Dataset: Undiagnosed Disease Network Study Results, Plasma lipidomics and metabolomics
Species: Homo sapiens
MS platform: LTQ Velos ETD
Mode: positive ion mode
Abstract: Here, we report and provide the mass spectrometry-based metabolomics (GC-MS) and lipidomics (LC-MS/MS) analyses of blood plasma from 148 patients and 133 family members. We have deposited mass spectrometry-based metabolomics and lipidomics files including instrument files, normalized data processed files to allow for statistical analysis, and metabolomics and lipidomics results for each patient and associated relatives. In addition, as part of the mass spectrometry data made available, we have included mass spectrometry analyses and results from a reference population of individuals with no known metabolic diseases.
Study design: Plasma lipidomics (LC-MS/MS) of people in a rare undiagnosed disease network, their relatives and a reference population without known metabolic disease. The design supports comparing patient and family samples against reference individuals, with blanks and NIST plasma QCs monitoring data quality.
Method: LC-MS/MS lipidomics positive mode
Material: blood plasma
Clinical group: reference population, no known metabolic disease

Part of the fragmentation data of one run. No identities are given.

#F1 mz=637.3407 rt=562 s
data <- data.frame(productMz = c(165.0311, 241.0624, 297.1250, 353.1875, 525.1530, 525.2212, 581.2026, 581.2819, 637.3417),
  int = c(14, 7, 12, 100, 4, 24, 5, 96, 95))

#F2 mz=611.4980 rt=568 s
data <- data.frame(productMz = c(309.1075, 355.0854, 367.3139, 473.4382, 481.3298, 523.3405, 526.4081, 537.3484, 551.3418, 553.3546, 579.3353, 592.5185, 593.4360, 594.5212),
  int = c(18, 17, 15, 24, 29, 15, 41, 16, 33, 32, 20, 15, 100, 36))

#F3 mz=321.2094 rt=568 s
data <- data.frame(productMz = c(109.0751, 123.1584, 191.1783, 207.1082, 233.2018, 261.2195, 263.2991, 275.1875, 277.1244, 279.1416, 285.3035, 302.2269, 303.2181, 304.1520),
  int = c(6, 8, 6, 6, 14, 19, 15, 17, 9, 10, 16, 6, 100, 15))

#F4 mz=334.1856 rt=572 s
data <- data.frame(productMz = c(97.0976, 99.0932, 101.1140, 109.1252, 113.1086, 157.0908, 167.0252, 169.1436, 171.0923, 215.1935, 274.1254, 298.9935, 316.2650, 317.1627),
  int = c(30, 19, 22, 19, 24, 15, 14, 21, 36, 17, 14, 34, 88, 100))

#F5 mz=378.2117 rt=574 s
data <- data.frame(productMz = c(97.1295, 99.0446, 101.0518, 113.0608, 115.1204, 123.1228, 141.1847, 157.0497, 248.2341, 290.3389, 318.1007, 359.2969, 360.2916, 361.2121),
  int = c(55, 53, 21, 28, 35, 44, 26, 45, 29, 21, 24, 47, 100, 78))

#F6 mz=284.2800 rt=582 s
data <- data.frame(productMz = c(248.2666, 266.2585),
  int = c(62, 100))

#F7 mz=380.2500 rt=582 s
data <- data.frame(productMz = c(98.9749, 320.2256, 321.2099, 338.2362, 380.2465),
  int = c(2, 21, 1, 11, 100))

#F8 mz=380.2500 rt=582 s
data <- data.frame(productMz = c(320.2634, 321.3377, 338.1845, 361.4425, 362.3749, 363.3354),
  int = c(100, 12, 10, 6, 20, 4))

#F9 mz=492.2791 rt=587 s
data <- data.frame(productMz = c(113.0482, 123.0298, 362.2273, 404.3394, 431.6642, 432.3702, 433.4128, 434.3461, 456.3003, 457.2791, 473.4112, 474.4020, 475.3477, 483.9358),
  int = c(10, 10, 24, 11, 10, 33, 9, 11, 12, 22, 52, 100, 50, 12))

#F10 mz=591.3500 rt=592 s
data <- data.frame(productMz = c(184.1216, 309.2341, 419.3287, 461.3212, 503.4395, 517.4020, 531.2612, 533.3660, 555.4675, 556.3926, 559.5027, 572.7292, 573.4764, 574.4871),
  int = c(12, 14, 28, 22, 13, 10, 31, 27, 10, 10, 12, 27, 100, 42))

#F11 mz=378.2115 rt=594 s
data <- data.frame(productMz = c(99.0838, 112.8788, 115.1001, 123.1370, 137.1351, 141.1237, 157.1209, 248.1972, 318.1129, 327.2207, 342.4218, 359.2485, 360.2701, 361.2133),
  int = c(64, 37, 39, 33, 19, 46, 63, 36, 28, 17, 17, 30, 100, 87))

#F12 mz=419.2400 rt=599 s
data <- data.frame(productMz = c(95.0850, 99.0434, 109.1010, 123.0798, 123.1163, 137.0948, 137.1323, 139.0740, 151.0744, 307.1114, 307.2611, 373.3565, 401.2926, 401.3394),
  int = c(62, 44, 82, 100, 76, 41, 51, 46, 52, 43, 42, 38, 69, 89))

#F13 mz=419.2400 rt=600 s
data <- data.frame(productMz = c(275.2258, 289.1334, 293.3102, 331.3139, 359.2034, 361.2939, 363.2273, 373.2661, 375.2828, 377.1698, 383.2834, 400.3552, 401.3036, 402.2276),
  int = c(9, 7, 6, 7, 20, 13, 17, 11, 8, 6, 13, 13, 100, 26))

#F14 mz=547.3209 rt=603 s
data <- data.frame(productMz = c(309.2787, 415.1833, 417.1985, 433.2815, 459.4515, 471.2252, 487.3793, 489.3728, 503.4411, 511.3346, 512.3127, 528.5400, 529.4205, 530.3036),
  int = c(9, 7, 20, 6, 9, 6, 23, 11, 9, 14, 8, 33, 100, 45))

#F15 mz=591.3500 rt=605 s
data <- data.frame(productMz = c(321.2391, 449.4928, 461.2924, 477.2925, 503.4292, 517.2735, 531.3147, 533.2932, 545.3796, 555.4173, 556.3493, 572.4181, 573.4549, 574.4086),
  int = c(8, 12, 23, 9, 11, 9, 32, 25, 11, 12, 13, 21, 100, 47))

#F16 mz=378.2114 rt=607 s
data <- data.frame(productMz = c(97.0725, 99.0644, 100.9798, 113.0185, 115.0813, 123.0431, 141.1652, 157.0953, 248.1907, 318.2455, 343.2726, 359.3313, 360.3035, 361.2655),
  int = c(42, 67, 25, 33, 47, 34, 23, 31, 34, 28, 21, 21, 100, 74))

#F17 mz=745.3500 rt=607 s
data <- data.frame(productMz = c(123.0418, 133.0857, 137.0566, 184.0731, 185.0768, 195.0993, 631.2333, 687.2944),
  int = c(5, 7, 5, 100, 8, 3, 13, 19))

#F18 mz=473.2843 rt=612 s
data <- data.frame(productMz = c(123.0416, 137.0573, 181.0816, 197.0773, 255.1202, 267.1193, 281.1351, 305.0936, 311.2943, 315.2259, 319.1061, 361.1557, 417.2180, 473.2831),
  int = c(8, 3, 3, 3, 4, 5, 3, 10, 7, 7, 3, 59, 100, 17))

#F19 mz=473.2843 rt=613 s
data <- data.frame(productMz = c(123.0713, 269.1685, 311.2775, 343.2570, 385.2964, 413.2425, 415.2070, 417.2010, 429.3635, 437.1847, 438.3825, 454.2805, 455.3285, 456.2881),
  int = c(4, 4, 4, 5, 6, 4, 5, 100, 4, 5, 5, 6, 29, 16))

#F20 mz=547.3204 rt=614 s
data <- data.frame(productMz = c(417.2426, 433.2375, 447.3650, 459.2782, 487.3263, 489.3522, 501.5130, 503.3289, 511.4771, 512.3687, 528.6243, 529.4431, 530.3748, 538.5169),
  int = c(16, 6, 6, 8, 26, 12, 6, 10, 18, 11, 35, 100, 40, 8))

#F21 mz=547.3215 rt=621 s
data <- data.frame(productMz = c(309.2760, 417.3143, 433.3496, 459.3987, 485.7436, 487.2233, 489.4337, 501.4580, 503.1632, 511.4876, 512.3790, 528.5966, 529.4631, 530.3826),
  int = c(5, 20, 6, 12, 5, 27, 17, 6, 10, 13, 8, 30, 100, 38))

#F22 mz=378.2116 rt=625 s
data <- data.frame(productMz = c(97.0581, 99.0243, 101.0325, 111.1231, 115.0259, 139.0419, 141.1186, 157.0339, 248.1147, 318.1458, 343.2053, 359.3703, 360.2540, 361.2626),
  int = c(44, 54, 27, 26, 36, 20, 38, 42, 29, 19, 39, 32, 100, 98))

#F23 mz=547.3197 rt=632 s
data <- data.frame(productMz = c(417.2530, 443.1288, 459.3220, 473.3054, 487.3776, 489.2661, 501.4121, 503.4380, 511.3949, 512.4084, 515.2805, 528.5113, 529.4388, 530.3000),
  int = c(20, 7, 11, 8, 19, 14, 7, 9, 8, 12, 9, 27, 100, 41))

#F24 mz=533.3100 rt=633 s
data <- data.frame(productMz = c(403.3375, 419.4746, 445.3809, 459.3558, 473.3036, 475.3435, 487.5119, 497.4727, 498.4027, 501.5103, 514.7255, 515.5117, 516.3737, 524.8777),
  int = c(14, 7, 10, 8, 24, 15, 10, 15, 8, 9, 22, 100, 28, 35))

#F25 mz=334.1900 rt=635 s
data <- data.frame(productMz = c(97.1239, 99.1238, 101.1039, 109.0775, 111.1291, 113.1481, 149.0868, 157.1357, 169.1774, 171.1461, 204.1896, 299.1876, 316.1700, 317.1732),
  int = c(25, 18, 30, 16, 15, 18, 26, 24, 22, 20, 14, 21, 75, 100))

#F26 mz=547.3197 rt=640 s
data <- data.frame(productMz = c(417.2027, 447.2420, 459.2476, 471.4338, 486.7874, 487.5289, 489.3152, 501.4989, 503.2846, 511.4022, 512.3798, 528.7120, 529.5001, 530.4104),
  int = c(15, 6, 12, 8, 7, 21, 15, 6, 10, 11, 10, 33, 100, 42))

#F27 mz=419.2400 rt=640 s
data <- data.frame(productMz = c(95.0848, 99.0434, 109.1012, 111.1162, 113.0595, 121.1011, 123.0411, 123.0803, 123.1163, 137.0962, 153.0904, 360.8377, 401.2274, 401.3246),
  int = c(87, 66, 92, 47, 50, 48, 52, 100, 84, 48, 46, 46, 49, 74))

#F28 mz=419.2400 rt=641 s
data <- data.frame(productMz = c(123.1641, 127.0281, 275.2438, 305.2252, 331.2890, 359.3075, 361.1658, 363.2568, 373.2958, 383.3299, 387.4383, 400.3631, 401.3230, 402.2133),
  int = c(10, 8, 14, 8, 9, 13, 14, 27, 13, 13, 8, 18, 100, 29))

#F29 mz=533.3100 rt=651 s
data <- data.frame(productMz = c(403.3304, 407.3563, 417.3430, 445.2809, 459.3782, 473.3463, 475.2652, 496.8596, 497.5265, 498.3897, 514.5377, 515.4370, 516.4189, 524.8651),
  int = c(11, 31, 10, 8, 8, 17, 15, 9, 16, 9, 15, 100, 27, 34))

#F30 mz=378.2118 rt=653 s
data <- data.frame(productMz = c(95.0440, 97.0844, 99.1270, 101.0622, 111.1102, 113.0830, 115.0912, 123.1268, 141.1314, 157.1144, 248.1922, 359.2294, 360.2603, 361.1411),
  int = c(21, 42, 43, 31, 22, 24, 35, 27, 31, 20, 38, 22, 100, 83))
